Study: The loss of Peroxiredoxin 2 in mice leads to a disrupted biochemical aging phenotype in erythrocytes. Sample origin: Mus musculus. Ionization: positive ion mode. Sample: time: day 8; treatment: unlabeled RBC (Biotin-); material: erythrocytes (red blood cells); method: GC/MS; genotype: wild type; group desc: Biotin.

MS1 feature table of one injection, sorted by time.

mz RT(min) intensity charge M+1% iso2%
97.1 3.55 2.1e5 - - -
65.4 3.55 1.9e5 - - -
83.2 3.55 1.8e5 - - -
96.0 3.55 1.2e5 - - -
126.1 3.55 1.2e5 - - -
88.1 3.55 1.1e5 - - -
117.2 3.55 1.1e5 - - -
62.2 3.55 7.7e4 - - -
139.2 3.55 7.0e4 - - -
129.1 3.56 2.8e5 - - -
53.1 3.56 2.7e5 - - -
127.1 3.56 1.7e5 - - -
82.0 3.56 1.1e5 - - -
67.1 3.56 8.7e4 - - -
153.6 3.56 8.3e4 - - -
52.1 3.56 7.9e4 - - -
66.1 3.56 7.4e4 - - -
161.6 3.56 7.2e4 - - -
206.5 3.57 1.2e5 - - -
68.4 3.59 6.2e4 - - -
206.0 3.60 1.2e5 - - -
66.0 3.61 9.3e4 - - -
283.1 3.62 8.6e4 - - -
267.1 3.62 8.2e4 - - -
119.1 3.62 6.7e4 - - -
78.1 3.62 8.2e4 - - -
120.0 3.62 2.5e5 - - -
105.1 3.63 2.4e5 - - -
61.1 3.63 6.2e4 - - -
120.4 3.63 1.0e5 - - -
67.0 3.63 9.9e4 - - -
170.2 3.63 9.3e4 - - -
103.1 3.63 9.2e4 - - -
79.1 3.63 8.1e4 - - -
76.0 3.65 2.1e5 - - -
145.1 3.65 1.3e5 - - -
93.2 3.65 6.2e4 - - -
68.7 3.65 1.3e5 - - -
169.8 3.65 6.7e4 - - -
70.1 3.65 2.4e5 - - -
249.0 3.65 7.1e4 - - -
205.4 3.66 8.1e4 - - -
100.1 3.66 1.6e5 - - -
54.1 3.66 7.7e4 - - -
173.3 3.67 1.1e5 1 15 -
128.1 3.67 9.7e4 - - -
157.1 3.67 8.7e4 - - -
98.1 3.67 7.5e4 - - -
115.0 3.67 7.2e4 - - -
172.3 3.67 6.8e4 - - -
128.5 3.67 2.2e5 - - -
102.1 3.67 1.1e5 - - -
221.0 3.67 9.0e4 - - -
156.0 3.67 7.4e4 - - -
114.1 3.67 6.8e4 - - -
95.9 3.68 7.1e4 - - -
206.5 3.68 1.4e5 - - -
66.1 3.68 7.5e4 - - -
117.0 3.69 1.0e5 - - -
265.0 3.70 2.6e5 1 25 -
133.2 3.70 2.5e5 - - -
191.1 3.70 2.4e5 - - -
280.5 3.70 2.4e5 - - -
249.0 3.70 1.7e5 - - -
279.6 3.70 1.5e5 - - -
209.1 3.70 1.2e5 - - -
120.4 3.70 9.0e4 - - -
119.1 3.70 7.2e4 - - -
118.2 3.70 6.5e4 - - -
194.2 3.70 6.2e4 - - -
84.2 3.70 2.1e5 - - -
190.9 3.70 2.1e5 - - -
193.1 3.70 1.9e5 - - -
57.1 3.70 1.7e5 - - -
280.2 3.70 1.3e5 - - -
267.2 3.70 1.2e5 1 22 16
265.3 3.70 1.2e5 - - -
142.8 3.70 7.0e4 - - -
54.1 3.70 6.4e4 - - -
99.3 3.70 6.2e4 - - -
56.1 3.70 2.9e5 - - -
64.0 3.70 6.7e4 - - -
96.2 3.70 6.3e4 - - -
83.1 3.71 1.3e5 - - -
54.7 3.71 8.3e4 - - -
205.1 3.72 2.2e5 - - -
189.2 3.72 1.5e5 - - -
175.1 3.72 1.3e5 - - -
219.5 3.72 1.1e5 - - -
206.1 3.72 1.0e5 - - -
146.1 3.72 9.1e4 - - -
262.2 3.72 8.5e4 - - -
103.0 3.72 7.3e4 - - -
219.9 3.72 1.7e5 - - -
218.9 3.72 7.5e4 - - -
52.1 3.72 6.4e4 - - -
51.0 3.73 7.3e4 - - -
283.2 3.73 6.4e4 - - -
187.7 3.75 1.3e5 - - -
85.7 3.75 7.3e4 - - -
